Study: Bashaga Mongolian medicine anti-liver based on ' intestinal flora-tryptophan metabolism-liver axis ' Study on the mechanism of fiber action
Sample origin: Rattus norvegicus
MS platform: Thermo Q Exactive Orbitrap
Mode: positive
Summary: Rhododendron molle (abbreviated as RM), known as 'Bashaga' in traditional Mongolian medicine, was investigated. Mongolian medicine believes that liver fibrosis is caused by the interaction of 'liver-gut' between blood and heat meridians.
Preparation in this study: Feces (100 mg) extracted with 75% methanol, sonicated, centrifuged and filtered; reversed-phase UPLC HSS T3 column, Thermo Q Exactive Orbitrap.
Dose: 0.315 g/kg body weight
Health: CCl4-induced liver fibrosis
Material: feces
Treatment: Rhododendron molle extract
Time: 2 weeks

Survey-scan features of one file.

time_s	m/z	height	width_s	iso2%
273	503.299	8.0e5	26	-
273	515.298	7.6e5	13	-
273	299.200	7.6e5	15	-
273	426.321	7.4e5	8	-
273	416.245	7.1e5	11	-
273	395.241	6.7e5	32	-
273	133.065	6.3e5	15	-
273	429.261	5.9e5	22	-
273	389.195	5.9e5	13	-
273	191.143	5.8e5	15	-
273	419.241	5.7e5	30	-
273	501.283	5.5e5	13	-
273	439.284	5.3e5	50	-
273	417.225	5.1e5	34	-
273	409.220	5.0e5	68	-
273	391.210	4.9e5	58	-
273	477.283	4.8e5	15	-
273	157.101	4.8e5	15	-
273	419.279	4.8e5	56	-
273	269.190	4.6e5	17	-
273	421.273	4.6e5	11	-
273	229.143	4.5e5	11	-
273	231.174	4.5e5	15	-
273	435.288	4.3e5	9	-
273	381.226	4.2e5	32	-
273	561.340	4.0e5	56	-
273	305.211	3.9e5	56	-
273	147.044	3.8e5	13	-
273	321.206	3.4e5	39	-
273	379.211	3.2e5	39	-
273	548.364	3.0e5	35	-
275	345.279	2.5e6	8	-
275	294.650	2.4e6	11	-
275	319.242	2.2e6	11	-
275	469.294	2.1e6	13	-
275	464.218	2.0e6	8	-
275	377.196	1.9e6	11	-
275	173.132	1.9e6	11	-
275	491.335	1.8e6	11	-
275	161.132	1.8e6	11	-
275	147.117	1.7e6	13	-
275	550.245	1.3e6	11	-
275	145.101	1.3e6	13	-
275	327.268	1.2e6	8	-
275	133.101	1.2e6	13	-
275	255.211	1.2e6	11	-
275	207.138	1.1e6	11	-
275	246.121	1.1e6	13	-
275	315.232	1.0e6	19	-
275	175.148	1.0e6	11	-
275	309.257	9.8e5	8	-
275	213.164	9.7e5	15	-
275	264.132	9.5e5	8	-
275	193.122	9.5e5	13	-
275	267.159	9.4e5	13	-
275	273.185	9.3e5	13	-
275	131.086	9.3e5	13	-
275	273.137	9.2e5	11	-
275	195.138	9.2e5	13	-
275	199.148	9.2e5	11	-
275	119.086	8.5e5	13	-
275	295.648	8.5e5	11	-
275	241.195	7.5e5	8	-
275	301.216	7.2e5	26	-
275	359.149	6.8e5	11	-
275	185.132	6.7e5	17	-
275	187.148	6.6e5	15	-
275	165.127	6.5e5	13	-
275	277.675	6.2e5	8	-
275	234.613	5.7e5	11	-
275	259.169	5.6e5	13	-
275	273.221	5.4e5	15	-
275	189.127	5.1e5	15	-
275	217.159	4.8e5	13	-
275	519.331	4.4e5	73	-
275	215.179	4.4e5	17	-
275	105.070	4.0e5	15	-
275	229.159	3.5e5	19	-
275	129.070	3.5e5	15	-
275	215.143	3.2e5	15	-
275	253.195	3.1e5	15	-
277	425.305	2.2e6	15	-
277	429.118	2.0e6	8	-
277	484.363	1.5e6	8	-
277	277.143	1.4e6	8	-
277	445.256	1.3e6	15	-
277	289.216	1.2e6	13	-
277	365.232	1.1e6	11	-
277	329.211	9.5e5	13	-
277	503.336	9.1e5	15	-
277	257.226	8.3e5	11	-
277	255.127	7.1e5	11	-
277	261.185	6.6e5	13	-
277	619.312	5.9e5	9	-
277	410.410	5.2e5	11	-
277	201.164	5.0e5	15	-
277	171.117	4.9e5	15	-
277	529.314	4.6e5	15	-
277	189.164	4.2e5	34	-
277	117.070	4.1e5	19	-
277	471.274	4.0e5	34	-
277	665.335	3.8e5	9	-
277	459.272	3.5e5	34	-
277	347.185	3.0e5	37	-
277	441.263	2.4e5	11	-
279	334.295	2.2e6	9	-
279	471.347	1.7e6	9	-
279	453.336	1.3e6	9	-
279	408.283	7.3e5	9	-
279	403.284	6.1e5	30	-
279	427.267	6.0e5	15	-
279	593.332	4.6e5	17	-
279	427.245	4.5e5	13	-
279	504.241	4.5e5	19	-
279	307.190	4.2e5	48	-
279	491.282	3.1e5	15	-
279	375.253	3.0e5	9	-
279	125.096	2.6e5	26	-
281	250.112	2.3e6	9	-
281	362.326	1.9e6	9	-
281	209.081	1.1e6	9	-
281	411.325	9.8e5	9	-
281	461.299	6.5e5	9	-
281	442.280	5.3e5	30	-
281	356.294	5.2e5	9	-
281	549.340	3.6e5	28	-
281	179.070	2.1e5	35	-
281	345.133	2.1e5	30	-
283	316.284	1.7e6	9	-
283	151.075	7.8e5	9	-
283	253.216	7.0e5	9	-
283	247.133	6.1e5	7	-
283	359.258	3.2e5	9	-
283	243.138	2.1e5	11	-
286	149.133	2.1e6	11	-
286	326.105	1.3e6	9	-
286	355.294	9.7e5	13	-
286	371.106	9.0e5	9	-
288	347.258	2.1e6	9	-
288	482.330	1.5e6	13	-
288	673.289	1.4e6	9	-
288	315.253	1.2e6	13	-
288	596.352	1.1e6	26	-
288	227.164	1.0e6	9	-
288	333.263	9.1e5	13	-
288	244.263	8.8e5	7	-
288	421.307	8.6e5	13	-
288	530.389	8.5e5	11	-
288	303.170	7.1e5	9	-
288	556.363	6.6e5	13	-
288	451.320	6.2e5	11	-
288	272.258	5.5e5	11	-
288	538.353	4.9e5	9	-
288	213.148	4.9e5	11	-
288	311.237	4.7e5	9	-
288	470.334	4.0e5	17	-
288	136.022	3.5e5	13	-
288	261.221	3.5e5	15	-
288	325.273	3.5e5	15	-
288	307.263	3.4e5	24	-
288	520.343	3.4e5	11	-
288	130.967	2.4e5	56	-
288	349.321	2.4e5	9	-
288	317.247	2.0e5	15	-
290	259.096	1.5e6	7	-
290	517.315	1.1e6	13	-
290	361.285	8.1e5	13	-
290	442.340	5.7e5	45	-
290	323.183	5.6e5	13	-
290	425.273	5.3e5	13	-
290	480.314	5.0e5	9	-
290	447.256	4.5e5	9	-
290	289.252	2.2e5	9	-
290	419.315	2.2e5	13	-
292	401.338	1.9e5	9	-
294	473.362	7.1e5	15	-
294	363.216	5.6e5	15	-
294	465.331	4.6e5	7	-
294	271.115	4.2e5	9	-
294	109.522	3.4e5	50	-
294	550.246	3.4e5	9	-
294	258.243	3.1e5	11	-
294	456.356	2.9e5	13	-
294	311.204	2.5e5	9	-
294	435.347	2.2e5	20	-
294	410.313	1.9e5	20	-
297	275.200	1.5e6	11	-
297	276.069	9.4e5	9	-
297	377.232	3.9e5	90	-
297	349.274	3.1e5	11	-
297	339.252	2.7e5	33	-
297	461.288	2.6e5	22	-
297	417.300	2.4e5	50	-
297	462.329	2.3e5	33	-
297	336.238	2.0e5	44	-
297	296.230	2.0e5	13	-
299	383.327	4.3e5	15	-
299	314.305	4.0e5	9	-
299	460.327	3.0e5	15	-
299	339.300	2.9e5	9	-
299	484.363	2.5e5	13	-
299	630.332	2.3e5	9	-
299	718.421	2.1e5	20	-
299	132.531	2.1e5	48	-
299	195.994	1.9e5	44	-
301	333.242	1.3e6	9	-
301	288.290	8.3e5	17	-
301	163.039	8.2e5	7	-
301	251.200	6.6e5	9	-
301	363.253	6.4e5	13	-
301	269.211	6.1e5	9	-
301	385.342	5.9e5	11	-
301	399.289	3.9e5	13	-
301	115.964	3.0e5	52	-
301	111.985	2.5e5	50	-
303	378.311	1.7e6	9	-
303	456.280	9.2e5	13	-
303	339.232	8.6e5	9	-
303	389.196	7.8e5	9	-
303	544.369	7.4e5	15	-
303	384.289	6.8e5	9	-
303	293.186	6.2e5	11	-
303	461.235	3.7e5	13	-
303	199.988	3.0e5	50	-
303	235.133	2.9e5	20	-
303	345.242	2.8e5	35	-
303	220.154	2.0e5	50	-
305	165.091	8.9e5	11	-
305	256.263	8.3e5	15	-
305	122.547	6.9e5	74	-
305	480.353	6.1e5	11	-
305	422.244	5.9e5	9	-
305	102.092	3.2e5	50	-
305	158.961	3.2e5	52	-
305	500.322	2.2e5	31	-
308	137.023	1.0e6	9	-
308	316.285	8.9e5	13	-
308	130.065	5.9e5	9	-
308	354.191	3.8e5	15	-
308	457.367	3.8e5	39	-
308	359.258	3.5e5	17	-
308	341.247	3.2e5	20	-
308	378.231	2.4e5	13	-
308	370.246	2.3e5	9	-
310	459.347	1.7e6	11	-
310	487.342	1.1e6	20	-
310	382.331	6.6e5	13	-
310	110.522	5.8e5	9	-
310	445.256	4.8e5	13	-
310	480.315	4.8e5	11	-
310	614.374	2.2e5	17	-
310	416.324	2.1e5	17	-
312	318.300	1.7e6	11	-
312	413.373	1.6e6	11	-
312	405.311	1.2e6	11	-
312	382.222	4.5e5	13	-
312	184.003	3.2e5	48	-
312	381.262	2.6e5	37	-
312	172.206	2.1e5	26	-
314	256.300	2.3e6	9	-
314	439.321	2.2e6	22	-
314	313.237	2.0e6	13	-
314	353.230	1.8e6	28	-
314	593.333	1.3e6	11	-
314	309.279	1.0e6	11	-
314	286.274	5.0e5	17	-
314	588.431	4.6e5	11	-
314	190.050	4.1e5	11	-
314	102.536	4.0e5	48	-
314	200.247	3.7e5	52	-
314	200.228	3.6e5	39	-
314	615.315	3.4e5	15	-
314	121.029	2.9e5	9	-
314	225.148	2.6e5	15	-
314	153.993	2.5e5	50	-
314	538.353	2.5e5	9	-
314	199.975	2.3e5	35	-
314	146.980	2.1e5	50	-
316	295.227	2.3e6	19	-
316	228.196	2.2e6	13	-
316	150.055	1.9e6	9	-
316	407.331	1.3e6	11	-
316	618.334	1.2e6	9	-
316	453.300	1.1e6	13	-
316	363.300	8.6e5	17	-
316	461.363	6.2e5	9	-
316	304.081	5.8e5	9	-
316	207.174	5.5e5	11	-
316	193.159	5.4e5	13	-
316	250.178	4.0e5	11	-
316	435.289	3.0e5	9	-
316	397.274	2.6e5	28	-
316	395.331	2.5e5	13	-
316	413.342	2.4e5	20	-
316	211.169	2.2e5	9	-
318	453.336	1.8e6	15	-
318	280.263	1.7e6	15	-
318	298.274	1.4e6	15	-
318	385.237	1.3e6	13	-
318	489.357	7.6e5	22	-
318	483.316	6.0e5	9	-
318	482.347	4.4e5	34	-
318	522.343	3.7e5	11	-
318	801.308	2.9e5	11	-
321	433.331	1.9e6	15	14
321	277.216	1.9e6	17	-
321	366.311	1.2e6	6	-
321	383.240	6.9e5	9	-
321	110.522	6.0e5	17	-
321	409.257	5.3e5	26	-
321	268.263	5.3e5	9	-
321	688.374	4.7e5	17	-
321	505.297	4.5e5	13	-
323	310.274	5.2e5	9	-
323	183.081	3.1e5	69	-
325	295.190	2.5e6	9	-
325	404.327	1.3e6	13	-
325	441.300	1.2e6	30	-
325	277.180	1.2e6	11	-
325	426.321	8.1e5	9	-
325	412.254	6.4e5	9	-
325	427.357	4.5e5	13	-
325	461.288	3.7e5	13	-
325	419.240	3.1e5	13	-
325	533.308	2.7e5	24	-
325	120.026	2.6e5	13	-
325	153.011	2.5e5	50	-
325	143.981	2.3e5	41	-
325	693.329	2.1e5	11	-
327	399.326	1.4e6	23	-
327	416.314	1.2e6	9	-
327	531.365	1.1e6	36	-
327	529.273	8.5e5	11	-
327	359.326	6.2e5	9	-
327	401.230	6.1e5	11	-
327	131.534	6.1e5	56	-
327	484.362	6.1e5	9	-
327	531.273	5.7e5	11	-
327	545.344	5.5e5	41	-
327	243.174	5.5e5	13	-
327	490.322	4.7e5	15	-
327	223.988	4.3e5	78	-
327	172.956	4.3e5	37	-
327	107.085	4.0e5	17	-
327	237.185	3.8e5	11	-
327	195.102	3.4e5	9	-
327	412.291	3.4e5	15	-
327	227.179	3.2e5	21	-
327	579.350	3.1e5	19	-
327	124.039	2.3e5	41	-
327	534.347	2.0e5	11	-
329	459.283	1.6e6	11	-
329	598.337	1.5e6	11	-
329	462.236	1.4e6	9	-
329	223.133	1.4e6	11	-
329	440.254	1.1e6	9	-
329	324.201	6.5e5	9	-
329	419.290	6.2e5	9	-
329	428.324	5.3e5	26	-
329	522.379	5.0e5	9	-
329	547.324	5.0e5	30	-
329	533.381	4.3e5	48	-
329	460.314	4.0e5	19	-
329	231.174	3.4e5	32	-
329	423.361	3.2e5	24	-
329	438.306	2.8e5	15	-
329	545.307	2.2e5	24	-
329	367.247	1.9e5	13	-
331	346.331	2.4e6	9	-
331	258.279	7.6e5	9	-
331	602.410	4.9e5	11	-
331	379.298	4.4e5	17	-
334	473.288	1.4e6	17	-
334	514.321	1.3e6	15	-
334	403.247	9.5e5	13	-
334	252.268	5.2e5	9	-
334	535.324	4.4e5	21	-
334	427.245	3.7e5	19	-
336	159.117	2.4e6	13	-
336	804.565	2.4e6	8	-
336	499.303	2.2e6	17	-
336	499.339	2.1e6	8	-
336	608.420	2.1e6	8	-
336	489.319	2.1e6	17	-
336	487.303	2.1e6	19	-
336	488.245	2.1e6	8	82
336	107.086	1.7e6	13	-
336	812.550	1.7e6	6	-
336	105.070	1.6e6	6	-
336	249.185	1.6e6	17	-
336	291.232	1.5e6	11	-
336	189.127	1.4e6	11	-
336	620.318	1.3e6	13	-
336	485.287	1.3e6	11	-
336	209.153	1.3e6	17	-
336	297.257	1.2e6	11	-
336	175.112	1.2e6	11	-
336	445.294	1.2e6	17	-
336	217.195	1.2e6	11	-
336	469.293	1.1e6	17	-
